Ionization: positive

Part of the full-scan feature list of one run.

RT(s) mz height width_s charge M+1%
957 289.173 3.2e1 5 - -
957 729.457 2.9e1 6 - -
957 781.525 2.9e1 4 - -
957 221.154 2.7e1 5 - -
958 600.411 9.1e1 5 1 55
958 573.486 7.0e1 3 1 60
958 435.280 5.7e1 5 1 41
958 451.279 5.7e1 5 1 47
958 649.409 5.5e1 6 - -
958 381.237 5.1e1 4 - -
958 315.195 4.5e1 5 - -
958 343.219 4.3e1 4 - -
958 632.413 4.1e1 4 - -
958 229.137 3.7e1 7 - -
958 221.149 3.1e1 5 - -
958 593.504 2.8e1 10 - -
958 607.286 2.6e1 10 - -
958 197.114 2.6e1 3 - -
958 317.205 1.0e2 4 1 27
958 106.906 9.5e1 66 - -
958 599.405 8.5e1 4 - -
958 615.402 7.4e1 7 - -
958 872.506 3.6e1 6 - -
958 182.959 3.2e1 6 - -
958 673.419 2.3e1 5 - -
959 866.525 5.4e1 6 - -
959 621.267 3.6e1 10 - -
959 146.979 3.4e1 4 - -
959 826.514 3.0e1 7 - -
959 665.384 7.1e1 3 - -
959 631.397 5.0e1 5 - -
959 467.370 3.5e1 7 - -
959 960.660 2.7e1 5 - -
959 484.374 2.3e1 4 - -
960 335.257 7.3e1 10 - -
960 313.267 5.9e1 10 - -
960 865.473 5.6e1 12 - -
960 661.416 5.5e1 4 - -
960 723.431 2.5e1 6 - -
960 229.141 4.6e1 4 - -
